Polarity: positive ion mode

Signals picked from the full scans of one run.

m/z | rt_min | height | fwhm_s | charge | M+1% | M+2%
413.260 | 16.70 | 5.4e2 | 4 | 1 | 29 | -
149.020 | 16.70 | 4.4e2 | 5 | 1 | 13 | -
803.539 | 16.70 | 2.5e2 | 4 | 1 | 68 | -
279.155 | 16.70 | 2.4e2 | 4 | 1 | 16 | -
449.373 | 16.70 | 1.7e2 | 15 | - | - | -
531.431 | 16.70 | 1.7e2 | 5 | - | - | -
423.352 | 16.71 | 1.6e2 | 42 | - | - | -
393.299 | 16.72 | 2.8e2 | 10 | - | - | -
524.473 | 16.73 | 2.4e2 | 9 | - | - | -
482.410 | 16.73 | 1.8e2 | 8 | - | - | -
454.381 | 16.73 | 1.7e2 | 4 | - | - | -
437.371 | 16.73 | 1.6e2 | 8 | - | - | -
371.306 | 16.73 | 2.5e2 | 3 | 1 | 26 | -
538.500 | 16.74 | 2.2e2 | 9 | - | - | -
566.541 | 16.74 | 2.0e2 | 10 | - | - | -
634.601 | 16.74 | 1.6e2 | 7 | - | - | -
552.520 | 16.75 | 2.1e2 | 7 | - | - | -
550.513 | 16.77 | 1.8e2 | 11 | - | - | -
608.586 | 16.77 | 1.7e2 | 5 | - | - | -
549.476 | 16.78 | 1.7e2 | 5 | - | - | -
477.398 | 16.78 | 1.6e2 | 5 | - | - | -
590.534 | 16.79 | 1.8e2 | 4 | - | - | -
561.463 | 16.79 | 1.7e2 | 5 | - | - | -
580.563 | 16.79 | 1.7e2 | 5 | - | - | -
618.570 | 16.79 | 1.6e2 | 3 | - | - | -
468.398 | 16.79 | 1.6e2 | 6 | - | - | -
606.571 | 16.80 | 2.0e2 | 15 | - | - | -
604.557 | 16.81 | 1.7e2 | 19 | - | - | -
610.177 | 16.82 | 1.4e3 | 8 | 1 | 60 | 48
624.192 | 16.82 | 2.5e2 | 4 | 1 | 60 | 52
562.511 | 16.82 | 1.7e2 | 10 | - | - | -
563.489 | 16.83 | 1.7e2 | 4 | - | - | -
451.387 | 16.83 | 1.6e2 | 16 | - | - | -
602.529 | 16.84 | 1.5e2 | 6 | - | - | -
574.497 | 16.84 | 1.5e2 | 14 | - | - | -
566.549 | 16.85 | 1.7e2 | 5 | - | - | -
537.495 | 16.85 | 1.6e2 | 8 | - | - | -
578.545 | 16.86 | 1.9e2 | 13 | - | - | -
562.496 | 16.86 | 1.8e2 | 3 | - | - | -
538.511 | 16.86 | 1.7e2 | 6 | - | - | -
575.470 | 16.87 | 1.9e2 | 14 | - | - | -
577.501 | 16.87 | 1.7e2 | 7 | - | - | -
557.448 | 16.87 | 1.7e2 | 14 | - | - | -
586.481 | 16.87 | 1.6e2 | 16 | - | - | -
615.505 | 16.87 | 1.6e2 | 6 | - | - | -
614.486 | 16.88 | 2.3e2 | 3 | - | - | -
572.446 | 16.88 | 2.0e2 | 5 | - | - | -
618.571 | 16.89 | 1.6e2 | 8 | - | - | -
564.524 | 16.90 | 2.1e2 | 8 | - | - | -
601.500 | 16.90 | 1.6e2 | 4 | - | - | -
440.360 | 16.90 | 2.3e2 | 4 | - | - | -
590.546 | 16.90 | 1.7e2 | 7 | - | - | -
563.482 | 16.90 | 1.7e2 | 2 | - | - | -
619.548 | 16.90 | 1.7e2 | 8 | - | - | -
531.435 | 16.91 | 1.8e2 | 10 | - | - | -
503.417 | 16.92 | 1.6e2 | 12 | - | - | -
561.468 | 16.93 | 1.8e2 | 6 | - | - | -
562.510 | 16.93 | 1.8e2 | 7 | - | - | -
658.521 | 16.95 | 2.3e2 | 8 | 1 | 67 | -
535.476 | 16.95 | 1.6e2 | 6 | - | - | -
536.158 | 16.97 | 1.0e3 | 5 | 1 | 54 | 37
620.585 | 16.98 | 1.8e2 | 4 | - | - | -
549.476 | 16.99 | 1.8e2 | 2 | - | - | -
576.526 | 17.00 | 1.7e2 | 4 | - | - | -
548.489 | 17.00 | 1.7e2 | 4 | - | - | -
454.376 | 17.00 | 1.7e2 | 5 | - | - | -
591.524 | 17.01 | 1.6e2 | 3 | - | - | -
702.211 | 17.03 | 1.8e2 | 3 | 1 | 72 | -
605.535 | 17.03 | 1.7e2 | 5 | - | - | -
538.512 | 17.04 | 2.1e2 | 5 | - | - | -
496.451 | 17.04 | 1.8e2 | 11 | - | - | -
535.466 | 17.05 | 2.0e2 | 5 | - | - | -
601.489 | 17.05 | 2.0e2 | 11 | - | - | -
531.438 | 17.05 | 1.9e2 | 4 | - | - | -
451.388 | 17.05 | 1.9e2 | 37 | - | - | -
475.386 | 17.05 | 1.7e2 | 24 | - | - | -
533.459 | 17.05 | 1.7e2 | 10 | - | - | -
515.414 | 17.05 | 1.6e2 | 13 | - | - | -
675.668 | 17.06 | 2.6e3 | 4 | 1 | 49 | 14
340.353 | 17.06 | 3.0e2 | 6 | - | - | -
603.514 | 17.06 | 1.9e2 | 14 | - | - | -
491.411 | 17.06 | 1.8e2 | 7 | - | - | -
556.447 | 17.06 | 1.7e2 | 10 | - | - | -
527.428 | 17.06 | 1.7e2 | 12 | - | - | -
510.473 | 17.06 | 1.7e2 | 6 | - | - | -
512.403 | 17.06 | 1.6e2 | 19 | - | - | -
597.502 | 17.06 | 1.6e2 | 8 | - | - | -
585.482 | 17.06 | 1.6e2 | 6 | - | - | -
611.513 | 17.06 | 1.5e2 | 9 | - | - | -
338.308 | 17.06 | 2.6e3 | 3 | - | - | -
339.333 | 17.06 | 1.9e3 | 4 | - | - | -
338.777 | 17.06 | 1.1e3 | 2 | - | - | -
338.868 | 17.06 | 1.0e3 | 3 | - | - | -
338.619 | 17.06 | 4.2e2 | 3 | - | - | -
321.310 | 17.06 | 4.1e2 | 4 | - | - | -
228.191 | 17.06 | 3.7e2 | 5 | - | - | -
564.533 | 17.06 | 2.3e2 | 6 | - | - | -
571.461 | 17.06 | 2.2e2 | 21 | - | - | -
565.500 | 17.06 | 2.1e2 | 9 | - | - | -
489.400 | 17.06 | 2.0e2 | 17 | - | - | -
617.514 | 17.06 | 2.0e2 | 12 | - | - | -
477.404 | 17.06 | 1.9e2 | 23 | - | - | -
568.567 | 17.06 | 1.6e2 | 6 | - | - | -
523.477 | 17.06 | 1.6e2 | 12 | - | - | -
580.563 | 17.07 | 2.3e2 | 33 | - | - | -
526.425 | 17.07 | 2.2e2 | 30 | - | - | -
604.558 | 17.07 | 2.1e2 | 16 | - | - | -
447.354 | 17.07 | 2.1e2 | 43 | - | - | -
586.483 | 17.07 | 2.0e2 | 26 | - | - | -
517.426 | 17.07 | 1.8e2 | 27 | - | - | -
569.462 | 17.07 | 1.7e2 | 10 | - | - | -
570.460 | 17.08 | 2.5e2 | 34 | - | - | -
566.545 | 17.08 | 2.3e2 | 10 | - | - | -
551.481 | 17.08 | 2.1e2 | 6 | - | - | -
468.398 | 17.08 | 2.0e2 | 12 | - | - | -
465.402 | 17.08 | 1.9e2 | 60 | - | - | -
618.575 | 17.08 | 1.8e2 | 17 | - | - | -
534.479 | 17.08 | 1.6e2 | 36 | - | - | -
558.462 | 17.08 | 1.6e2 | 5 | - | - | -
545.458 | 17.08 | 1.6e2 | 30 | - | - | -
640.553 | 17.08 | 1.6e2 | 8 | - | - | -
543.438 | 17.08 | 1.6e2 | 9 | - | - | -
606.575 | 17.09 | 2.6e2 | 25 | - | - | -
312.320 | 17.09 | 2.1e2 | 5 | - | - | -
571.465 | 17.09 | 2.1e2 | 32 | - | - | -
503.408 | 17.09 | 2.0e2 | 13 | - | - | -
531.431 | 17.09 | 2.0e2 | 3 | - | - | -
590.544 | 17.09 | 2.0e2 | 16 | - | - | -
552.530 | 17.09 | 2.0e2 | 12 | - | - | -
557.453 | 17.09 | 1.8e2 | 12 | - | - | -
424.361 | 17.09 | 1.6e2 | 25 | - | - | -
520.463 | 17.09 | 1.6e2 | 23 | - | - | -
454.399 | 17.10 | 3.7e2 | 3 | - | - | -
614.499 | 17.10 | 2.5e2 | 7 | - | - | -
550.505 | 17.10 | 2.4e2 | 26 | - | - | -
482.416 | 17.10 | 2.4e2 | 6 | - | - | -
573.461 | 17.10 | 2.4e2 | 14 | - | - | -
575.480 | 17.10 | 2.1e2 | 4 | - | - | -
461.373 | 17.10 | 2.1e2 | 63 | - | - | -
600.496 | 17.10 | 2.0e2 | 16 | - | - | -
473.369 | 17.10 | 1.8e2 | 23 | - | - | -
549.488 | 17.10 | 1.8e2 | 8 | - | - | -
587.488 | 17.10 | 1.7e2 | 5 | - | - | -
592.560 | 17.11 | 2.4e2 | 28 | - | - | -
563.488 | 17.11 | 2.3e2 | 6 | - | - | -
576.518 | 17.11 | 2.1e2 | 8 | - | - | -
498.397 | 17.11 | 1.9e2 | 54 | - | - | -
656.549 | 17.11 | 1.9e2 | 14 | - | - | -
620.593 | 17.11 | 2.2e2 | 21 | - | - | -
602.530 | 17.12 | 1.9e2 | 8 | - | - | -
576.534 | 17.12 | 1.8e2 | 8 | - | - | -
534.473 | 17.12 | 1.7e2 | 4 | - | - | -
467.418 | 17.12 | 1.5e2 | 5 | - | - | -
561.471 | 17.13 | 2.0e2 | 5 | - | - | -
493.425 | 17.13 | 1.8e2 | 4 | - | - | -
584.491 | 17.13 | 1.7e2 | 7 | - | - | -
455.401 | 17.13 | 1.6e2 | 5 | - | - | -
636.622 | 17.13 | 1.6e2 | 10 | - | - | -
532.461 | 17.13 | 1.5e2 | 33 | - | - | -
536.493 | 17.14 | 2.1e2 | 55 | - | - | -
445.322 | 17.14 | 2.0e2 | 32 | - | - | -
582.582 | 17.14 | 1.7e2 | 11 | - | - | -
648.611 | 17.14 | 1.7e2 | 9 | - | - | -
700.586 | 17.14 | 1.6e2 | 4 | - | - | -
546.476 | 17.15 | 1.8e2 | 12 | - | - | -
473.366 | 17.15 | 1.8e2 | 8 | - | - | -
615.508 | 17.15 | 1.7e2 | 12 | - | - | -
396.329 | 17.15 | 1.7e2 | 32 | - | - | -
495.444 | 17.15 | 1.6e2 | 51 | - | - | -
523.483 | 17.15 | 1.5e2 | 6 | - | - | -
528.411 | 17.16 | 2.6e2 | 127 | - | - | -
543.446 | 17.16 | 1.6e2 | 3 | - | - | -
623.567 | 17.16 | 1.6e2 | 4 | - | - | -
440.358 | 17.17 | 2.8e2 | 36 | - | - | -
572.454 | 17.17 | 2.6e2 | 15 | - | - | -
454.379 | 17.17 | 2.3e2 | 26 | - | - | -
604.554 | 17.17 | 2.0e2 | 10 | - | - | -
477.405 | 17.17 | 1.9e2 | 15 | - | - | -
563.476 | 17.17 | 3.5e2 | 10 | - | - | -
522.478 | 17.17 | 1.9e2 | 14 | - | - | -
491.416 | 17.17 | 1.9e2 | 14 | - | - | -
658.513 | 17.17 | 1.9e2 | 23 | - | - | -
585.471 | 17.17 | 1.9e2 | 5 | - | - | -
589.509 | 17.17 | 1.7e2 | 4 | - | - | -
603.516 | 17.17 | 1.7e2 | 3 | - | - | -
481.426 | 17.18 | 1.6e2 | 13 | - | - | -
537.494 | 17.18 | 1.6e2 | 5 | - | - | -
556.438 | 17.18 | 1.6e2 | 5 | - | - | -
542.432 | 17.19 | 1.8e2 | 39 | - | - | -
523.469 | 17.19 | 1.6e2 | 2 | - | - | -
632.597 | 17.20 | 1.9e2 | 6 | - | - | -
559.465 | 17.20 | 1.9e2 | 11 | - | - | -
634.613 | 17.20 | 1.9e2 | 4 | - | - | -
438.377 | 17.20 | 1.5e2 | 13 | - | - | -
437.374 | 17.20 | 1.5e2 | 33 | - | - | -
575.475 | 17.21 | 2.1e2 | 3 | - | - | -
646.598 | 17.21 | 1.8e2 | 5 | - | - | -
494.437 | 17.21 | 1.6e2 | 18 | - | - | -
570.465 | 17.22 | 2.3e2 | 3 | - | - | -
419.320 | 17.22 | 2.0e2 | 15 | - | - | -
524.487 | 17.22 | 2.0e2 | 4 | - | - | -
531.430 | 17.22 | 1.9e2 | 5 | - | - | -
602.534 | 17.22 | 1.7e2 | 6 | - | - | -
636.612 | 17.22 | 1.7e2 | 8 | - | - | -
449.374 | 17.22 | 1.7e2 | 5 | - | - | -
594.579 | 17.23 | 2.2e2 | 6 | - | - | -
503.415 | 17.23 | 2.0e2 | 23 | - | - | -
459.351 | 17.23 | 1.8e2 | 47 | - | - | -
506.440 | 17.23 | 1.6e2 | 16 | - | - | -
600.495 | 17.24 | 2.1e2 | 15 | - | - | -
547.479 | 17.24 | 1.9e2 | 17 | - | - | -
522.479 | 17.24 | 1.9e2 | 21 | - | - | -
487.380 | 17.24 | 1.9e2 | 41 | - | - | -
102.126 | 17.25 | 1.9e2 | 99 | - | - | -
628.530 | 17.25 | 1.8e2 | 25 | - | - | -
549.491 | 17.25 | 1.7e2 | 3 | - | - | -
582.576 | 17.25 | 1.6e2 | 9 | - | - | -
587.491 | 17.26 | 1.7e2 | 5 | - | - | -
576.520 | 17.27 | 2.0e2 | 13 | - | - | -
573.463 | 17.27 | 1.9e2 | 2 | - | - | -
507.444 | 17.27 | 1.8e2 | 44 | - | - | -
543.441 | 17.27 | 1.8e2 | 13 | - | - | -
449.370 | 17.27 | 1.7e2 | 5 | - | - | -
564.518 | 17.28 | 2.5e2 | 4 | - | - | -
570.459 | 17.28 | 2.2e2 | 7 | - | - | -
475.389 | 17.28 | 2.0e2 | 17 | - | - | -
513.411 | 17.28 | 1.7e2 | 54 | - | - | -
523.478 | 17.28 | 1.6e2 | 8 | - | - | -
561.495 | 17.28 | 1.6e2 | 4 | - | - | -
501.401 | 17.28 | 1.5e2 | 84 | - | - | -
521.461 | 17.28 | 1.8e2 | 21 | - | - | -
603.512 | 17.28 | 1.6e2 | 3 | - | - | -
482.415 | 17.29 | 2.2e2 | 33 | - | - | -
604.554 | 17.29 | 2.1e2 | 26 | - | - | -
562.506 | 17.29 | 2.1e2 | 14 | - | - | -
656.559 | 17.29 | 1.9e2 | 3 | - | - | -
608.600 | 17.29 | 1.8e2 | 7 | - | - | -
585.481 | 17.29 | 1.7e2 | 9 | - | - | -
572.437 | 17.30 | 1.9e2 | 3 | - | - | -
548.492 | 17.31 | 1.9e2 | 45 | - | - | -
602.544 | 17.31 | 1.6e2 | 5 | - | - | -
590.539 | 17.32 | 2.1e2 | 5 | - | - | -
505.431 | 17.32 | 1.8e2 | 17 | - | - | -
556.446 | 17.32 | 1.8e2 | 22 | - | - | -
493.429 | 17.32 | 1.8e2 | 29 | - | - | -
561.476 | 17.32 | 1.8e2 | 6 | - | - | -
489.404 | 17.32 | 1.8e2 | 6 | - | - | -
596.590 | 17.32 | 1.6e2 | 6 | - | - | -
455.386 | 17.32 | 1.6e2 | 4 | - | - | -
630.567 | 17.32 | 1.5e2 | 5 | - | - | -
622.605 | 17.33 | 2.1e2 | 10 | - | - | -
468.397 | 17.33 | 2.0e2 | 14 | - | - | -
510.476 | 17.33 | 1.6e2 | 6 | - | - | -
538.516 | 17.33 | 1.9e2 | 7 | - | - | -
524.494 | 17.34 | 1.9e2 | 9 | - | - | -
708.510 | 17.36 | 2.6e2 | 7 | 1 | 62 | -
642.555 | 17.36 | 1.7e2 | 7 | - | - | -
517.430 | 17.36 | 1.7e2 | 10 | - | - | -
588.516 | 17.36 | 1.6e2 | 9 | - | - | -
646.606 | 17.36 | 1.6e2 | 10 | - | - | -
750.518 | 17.37 | 3.4e2 | 6 | 1 | 68 | -
663.450 | 17.37 | 3.1e2 | 4 | - | - | -
764.532 | 17.38 | 5.3e2 | 6 | 1 | 44 | -
763.512 | 17.38 | 4.4e2 | 6 | - | - | -
694.495 | 17.38 | 2.5e2 | 7 | 1 | 64 | -
594.588 | 17.38 | 1.7e2 | 5 | - | - | -
615.505 | 17.39 | 1.6e2 | 11 | - | - | -
559.473 | 17.39 | 1.6e2 | 18 | - | - | -
618.572 | 17.39 | 2.1e2 | 24 | - | - | -
642.543 | 17.39 | 1.5e2 | 9 | - | - | -
620.587 | 17.40 | 2.1e2 | 12 | 1 | 50 | -
526.429 | 17.40 | 2.0e2 | 9 | - | - | -
563.487 | 17.40 | 2.0e2 | 10 | - | - | -
549.483 | 17.41 | 1.8e2 | 10 | - | - | -
545.460 | 17.41 | 1.7e2 | 4 | - | - | -
543.446 | 17.42 | 1.8e2 | 6 | - | - | -
503.419 | 17.42 | 1.8e2 | 3 | - | - | -
484.380 | 17.43 | 3.1e2 | 131 | - | - | -
590.545 | 17.43 | 1.8e2 | 7 | - | - | -
445.318 | 17.44 | 1.9e2 | 6 | - | - | -
585.482 | 17.44 | 1.7e2 | 7 | - | - | -
603.515 | 17.44 | 1.6e2 | 8 | - | - | -
672.571 | 17.44 | 1.6e2 | 4 | - | - | -
396.328 | 17.44 | 1.6e2 | 29 | - | - | -
510.476 | 17.44 | 1.6e2 | 6 | - | - | -
552.518 | 17.44 | 2.3e2 | 4 | - | - | -
489.384 | 17.44 | 2.2e2 | 6 | - | - | -
816.636 | 17.45 | 2.3e2 | 5 | 1 | 56 | -
534.479 | 17.45 | 1.8e2 | 9 | - | - | -
537.494 | 17.45 | 1.6e2 | 13 | - | - | -
702.540 | 17.45 | 1.6e2 | 13 | - | - | -
572.454 | 17.46 | 2.5e2 | 11 | - | - | -
566.538 | 17.46 | 2.4e2 | 7 | - | - | -
524.502 | 17.46 | 1.6e2 | 8 | - | - | -
512.409 | 17.46 | 1.6e2 | 26 | - | - | -
527.425 | 17.47 | 1.6e2 | 34 | - | - | -
616.520 | 17.48 | 2.5e2 | 4 | - | - | -
772.609 | 17.48 | 2.4e2 | 6 | - | - | -
582.578 | 17.48 | 1.7e2 | 3 | - | - | -
508.457 | 17.48 | 1.6e2 | 24 | - | - | -
501.400 | 17.48 | 1.6e2 | 6 | - | - | -
614.499 | 17.49 | 2.5e2 | 20 | - | - | -
576.520 | 17.49 | 2.2e2 | 8 | - | - | -
632.582 | 17.49 | 1.9e2 | 24 | - | - | -
489.400 | 17.49 | 1.9e2 | 10 | - | - | -
622.609 | 17.49 | 1.7e2 | 10 | - | - | -
699.587 | 17.49 | 1.6e2 | 13 | - | - | -
503.413 | 17.50 | 1.9e2 | 6 | - | - | -
560.492 | 17.50 | 1.8e2 | 8 | - | - | -
627.522 | 17.50 | 1.6e2 | 14 | - | - | -
556.454 | 17.50 | 1.6e2 | 6 | - | - | -
646.599 | 17.50 | 1.5e2 | 4 | - | - | -
728.584 | 17.51 | 2.9e2 | 5 | 1 | 50 | -
758.217 | 17.51 | 2.0e2 | 15 | - | - | -
590.536 | 17.51 | 1.7e2 | 4 | - | - | -
601.503 | 17.51 | 1.7e2 | 4 | - | - | -
517.429 | 17.51 | 1.7e2 | 6 | - | - | -
684.568 | 17.52 | 2.9e2 | 9 | 1 | 62 | -
634.603 | 17.53 | 1.9e2 | 25 | - | - | -
481.424 | 17.54 | 1.8e2 | 8 | - | - | -
700.593 | 17.54 | 1.8e2 | 11 | - | - | -
602.532 | 17.54 | 1.8e2 | 11 | - | - | -
542.435 | 17.54 | 1.8e2 | 6 | - | - | -
759.218 | 17.54 | 1.6e2 | 14 | - | - | -
684.197 | 17.55 | 6.8e2 | 8 | 1 | 66 | 51
547.480 | 17.55 | 1.7e2 | 5 | - | - | -
640.537 | 17.55 | 2.8e2 | 6 | - | - | -
524.482 | 17.55 | 1.7e2 | 4 | - | - | -
592.560 | 17.56 | 2.2e2 | 16 | - | - | -
641.535 | 17.56 | 2.0e2 | 29 | - | - | -
698.214 | 17.56 | 1.9e2 | 13 | - | - | -
597.505 | 17.56 | 1.8e2 | 5 | - | - | -
615.503 | 17.56 | 1.7e2 | 13 | - | - | -
510.470 | 17.56 | 1.7e2 | 8 | - | - | -
658.513 | 17.56 | 1.6e2 | 3 | - | - | -
566.527 | 17.57 | 2.7e2 | 8 | - | - | -
590.535 | 17.57 | 2.1e2 | 9 | - | - | -
571.464 | 17.57 | 1.9e2 | 7 | - | - | -
628.533 | 17.57 | 1.6e2 | 5 | - | - | -
598.511 | 17.57 | 1.6e2 | 21 | - | - | -
601.486 | 17.58 | 2.1e2 | 7 | - | - | -
526.423 | 17.59 | 1.7e2 | 18 | - | - | -
558.469 | 17.59 | 1.6e2 | 14 | - | - | -
557.447 | 17.60 | 2.6e2 | 5 | - | - | -
513.409 | 17.60 | 2.5e2 | 30 | 1 | 45 | -
587.485 | 17.60 | 1.8e2 | 20 | - | - | -
588.516 | 17.60 | 1.5e2 | 5 | - | - | -
146.979 | 17.61 | 3.5e2 | 14 | - | - | -
445.317 | 17.61 | 2.5e2 | 4 | - | - | -
103.955 | 17.61 | 2.4e2 | 7 | - | - | -
614.507 | 17.61 | 2.2e2 | 4 | - | - | -
575.466 | 17.61 | 2.0e2 | 3 | - | - | -
508.456 | 17.61 | 1.9e2 | 7 | - | - | -
401.282 | 17.61 | 2.2e2 | 116 | 1 | 29 | -
550.516 | 17.61 | 1.9e2 | 5 | - | - | -
357.256 | 17.61 | 1.7e2 | 33 | - | - | -
633.561 | 17.62 | 1.7e2 | 4 | - | - | -
524.491 | 17.64 | 2.1e2 | 14 | - | - | -
586.485 | 17.64 | 1.8e2 | 3 | - | - | -
496.448 | 17.64 | 1.6e2 | 4 | - | - | -
522.476 | 17.65 | 1.9e2 | 12 | - | - | -
410.348 | 17.66 | 2.0e2 | 6 | - | - | -
620.591 | 17.66 | 2.0e2 | 6 | - | - | -
776.224 | 17.67 | 2.0e2 | 4 | 1 | 79 | 65
632.582 | 17.68 | 1.8e2 | 2 | - | - | -
628.533 | 17.68 | 1.7e2 | 8 | - | - | -
560.488 | 17.68 | 1.6e2 | 16 | - | - | -
570.463 | 17.69 | 2.1e2 | 22 | - | - | -
576.521 | 17.69 | 2.1e2 | 8 | - | - | -
580.560 | 17.69 | 2.0e2 | 11 | - | - | -
496.439 | 17.69 | 2.0e2 | 5 | - | - | -
700.577 | 17.69 | 1.8e2 | 5 | 1 | 57 | -
547.483 | 17.69 | 1.7e2 | 11 | - | - | -
606.573 | 17.70 | 2.3e2 | 32 | - | - | -
636.626 | 17.70 | 1.8e2 | 14 | - | - | -
686.592 | 17.70 | 1.6e2 | 7 | - | - | -
467.417 | 17.70 | 1.5e2 | 11 | - | - | -
578.547 | 17.71 | 2.1e2 | 8 | - | - | -
543.446 | 17.71 | 2.0e2 | 10 | - | - | -
549.491 | 17.71 | 1.9e2 | 14 | - | - | -
698.591 | 17.71 | 1.6e2 | 26 | - | - | -
520.453 | 17.71 | 1.6e2 | 7 | - | - | -
583.478 | 17.71 | 1.6e2 | 12 | - | - | -
521.455 | 17.72 | 1.9e2 | 7 | - | - | -
556.450 | 17.72 | 1.8e2 | 10 | - | - | -
515.417 | 17.72 | 1.7e2 | 19 | - | - | -
506.446 | 17.72 | 1.6e2 | 6 | - | - | -
454.381 | 17.72 | 2.5e2 | 12 | - | - | -
585.479 | 17.72 | 1.9e2 | 15 | - | - | -
491.419 | 17.72 | 1.9e2 | 28 | - | - | -
557.457 | 17.72 | 1.9e2 | 10 | - | - | -
455.377 | 17.72 | 1.6e2 | 4 | - | - | -
407.328 | 17.72 | 1.6e2 | 46 | - | - | -
463.389 | 17.73 | 2.1e2 | 130 | - | - | -
538.511 | 17.73 | 2.0e2 | 7 | - | - | -
603.516 | 17.73 | 1.9e2 | 7 | - | - | -
534.476 | 17.73 | 1.8e2 | 18 | - | - | -
566.549 | 17.73 | 1.8e2 | 8 | - | - | -
447.355 | 17.73 | 1.7e2 | 8 | - | - | -
459.351 | 17.73 | 1.7e2 | 8 | - | - | -
